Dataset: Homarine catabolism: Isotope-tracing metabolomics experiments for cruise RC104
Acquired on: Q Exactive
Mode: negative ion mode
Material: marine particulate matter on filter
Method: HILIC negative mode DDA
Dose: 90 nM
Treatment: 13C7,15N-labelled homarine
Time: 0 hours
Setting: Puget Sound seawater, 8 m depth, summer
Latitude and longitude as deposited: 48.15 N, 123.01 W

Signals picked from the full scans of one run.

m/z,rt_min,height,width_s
220.9159,22.58,1.4e4,14
215.0928,22.58,1.4e4,11
71.0125,22.60,1.5e4,26
142.0610,22.60,1.2e4,9
211.2791,22.62,4.3e4,34
156.9073,22.64,1.4e4,20
163.0696,22.64,1.2e4,10
258.9439,22.66,1.8e4,42
152.0819,22.68,1.9e4,23
195.0515,22.68,1.7e4,12
215.0568,22.68,1.5e4,19
218.1042,22.68,1.3e4,16
204.0519,22.68,1.3e4,11
176.0650,22.68,1.2e4,10
250.9218,22.70,2.1e4,22
199.1695,22.73,1.5e4,24
316.9010,22.73,1.3e4,13
92.9743,22.75,1.6e4,40
228.9330,22.77,1.9e4,17
212.0255,22.77,1.6e4,95
271.9004,22.77,1.2e4,11
246.0992,22.79,2.2e4,18
69.0162,22.79,2.2e4,25
288.9577,22.79,2.0e4,40
157.0107,22.79,1.9e4,16
223.0828,22.79,1.5e4,13
166.0248,22.79,1.4e4,9
165.0184,22.79,1.3e4,15
199.9375,22.79,1.3e4,12
107.0367,22.82,4.5e4,20
200.0933,22.82,2.7e4,79
243.0996,22.82,2.5e4,38
169.0608,22.82,1.6e4,10
242.9216,22.82,1.5e4,20
99.0268,22.82,1.2e4,8
93.0175,22.84,2.7e4,10
196.0621,22.84,2.5e4,28
119.0432,22.84,2.2e4,19
199.0729,22.84,2.0e4,9
174.0412,22.84,2.0e4,21
255.0998,22.84,2.0e4,7
170.0463,22.84,1.9e4,20
211.0731,22.84,1.8e4,22
234.0990,22.84,1.6e4,19
211.0618,22.84,1.5e4,30
242.1043,22.84,1.5e4,13
109.0758,22.86,2.7e4,72
131.0432,22.86,2.3e4,22
155.9992,22.86,1.8e4,36
212.1316,22.88,3.2e4,22
121.0588,22.88,2.5e4,27
250.9626,22.88,1.3e4,20
146.0461,22.89,3.1e4,29
229.0838,22.89,2.3e4,21
121.0031,22.89,2.2e4,13
241.0839,22.89,2.1e4,41
76.9967,22.89,1.5e4,15
61.0200,22.89,1.5e4,29
148.0142,22.89,1.1e4,14
108.0321,22.91,2.2e4,20
134.9851,22.94,1.5e4,15
273.1104,22.94,1.4e4,8
92.9586,22.94,1.1e4,13
211.2790,22.96,4.3e4,20
61.0361,22.96,4.0e4,27
212.8742,22.98,4.3e4,47
61.0023,22.98,2.0e4,82
190.0807,22.98,1.6e4,9
93.0000,22.98,1.4e4,8
143.0815,22.98,1.3e4,31
135.9815,23.00,3.6e4,63
274.9089,23.00,1.3e4,14
210.0777,23.03,2.7e4,50
170.0462,23.03,2.4e4,18
262.9014,23.03,1.8e4,10
172.0700,23.03,1.5e4,8
108.0078,23.03,1.4e4,21
150.0490,23.03,1.3e4,8
264.9102,23.05,1.8e4,14
134.0461,23.05,1.4e4,20
208.9492,23.07,4.6e4,14
193.9723,23.07,2.4e4,51
112.9979,23.07,2.3e4,29
229.9151,23.07,2.2e4,16
114.0547,23.07,2.1e4,23
267.0997,23.07,1.5e4,11
274.9445,23.07,1.4e4,47
220.9159,23.07,1.4e4,8
258.0993,23.07,1.3e4,12
116.0191,23.09,2.9e4,41
111.0380,23.09,1.7e4,45
240.0886,23.09,1.5e4,7
254.9126,23.10,1.5e4,14
212.1231,23.10,1.3e4,17
212.2361,23.12,3.2e4,20
131.9967,23.12,1.7e4,25
192.9716,23.15,7.8e4,473
271.9005,23.15,2.9e4,10
227.0572,23.15,2.2e4,29
192.0518,23.15,1.2e4,14
94.9629,23.17,6.8e4,134
229.0727,23.17,1.8e4,25
199.0729,23.17,1.6e4,6
156.9384,23.17,1.5e4,34
203.9359,23.17,1.3e4,16
222.9293,23.19,5.0e4,24
207.9524,23.19,4.1e4,46
212.1321,23.19,3.3e4,34
164.0568,23.19,2.4e4,34
166.9513,23.19,2.0e4,12
176.0650,23.19,1.7e4,30
123.6637,23.19,1.5e4,12
196.0620,23.21,2.0e4,7
168.9601,23.21,1.9e4,55
162.0411,23.21,1.8e4,8
194.9692,23.21,1.6e4,12
270.0655,23.23,2.9e4,32
82.0478,23.23,2.3e4,20
248.9650,23.23,2.2e4,55
157.0106,23.23,1.7e4,18
61.0200,23.25,2.0e4,9
61.0041,23.27,1.9e4,17
130.0498,23.27,1.6e4,11
152.9825,23.29,5.4e4,92
150.9583,23.31,7.4e4,56
61.0009,23.31,6.0e4,16
264.4120,23.31,2.4e4,15
94.0396,23.33,5.0e4,27
242.0679,23.33,2.1e4,13
211.0619,23.33,1.8e4,12
186.0665,23.33,1.7e4,16
290.9220,23.33,1.4e4,6
112.9843,23.35,3.2e4,29
92.9743,23.35,2.4e4,29
199.1695,23.37,1.7e4,7
178.0249,23.39,2.1e4,21
248.0786,23.39,2.1e4,7
255.0997,23.39,1.9e4,15
124.0266,23.39,1.7e4,13
122.0540,23.39,1.7e4,13
134.0541,23.39,1.6e4,8
123.7099,23.39,1.5e4,5
183.0668,23.41,3.4e4,20
76.9967,23.41,2.3e4,8
98.9655,23.43,8.3e4,78
212.0183,23.43,2.8e4,18
116.9583,23.43,2.2e4,10
208.9492,23.47,3.7e4,53
93.0185,23.47,2.8e4,15
110.0710,23.47,1.4e4,11
117.0290,23.49,2.3e4,11
118.0077,23.49,2.1e4,9
241.9229,23.49,1.6e4,19
158.0462,23.52,6.3e4,23
228.0885,23.52,5.8e4,47
159.0401,23.52,4.1e4,7
174.0412,23.52,3.9e4,26
158.0713,23.52,3.3e4,55
153.0771,23.52,3.0e4,8
201.0410,23.52,2.9e4,12
202.0616,23.52,2.6e4,15
146.0236,23.52,2.4e4,36
192.0519,23.52,2.3e4,9
173.0823,23.54,6.7e4,40
211.2792,23.54,3.5e4,19
119.0432,23.54,3.0e4,41
121.0143,23.54,2.8e4,17
131.0434,23.54,2.8e4,36
181.0610,23.54,2.5e4,8
101.9819,23.54,2.5e4,17
92.9660,23.54,2.3e4,62
134.0460,23.54,2.3e4,16
184.0355,23.54,2.2e4,9
247.0834,23.54,1.8e4,10
141.0196,23.54,1.7e4,8
133.0589,23.57,6.4e4,76
157.0606,23.57,3.5e4,8
258.0995,23.57,2.9e4,15
218.1042,23.57,2.6e4,16
111.0381,23.57,2.4e4,13
255.0998,23.57,2.3e4,7
283.6313,23.57,2.1e4,17
106.0477,23.58,3.8e4,31
231.0882,23.58,3.3e4,23
185.0824,23.58,3.1e4,24
61.0020,23.58,2.2e4,28
274.0944,23.58,2.1e4,5
168.9601,23.58,2.1e4,9
158.0554,23.58,2.0e4,9
123.6905,23.58,1.9e4,11
136.0393,23.60,3.1e4,6
228.0694,23.60,2.9e4,39
186.0512,23.60,2.0e4,23
107.0367,23.62,5.3e4,53
106.0158,23.62,4.5e4,20
155.0353,23.62,2.6e4,29
170.0463,23.62,2.0e4,9
120.0271,23.64,3.0e4,22
132.0385,23.64,2.8e4,16
116.0191,23.64,2.7e4,10
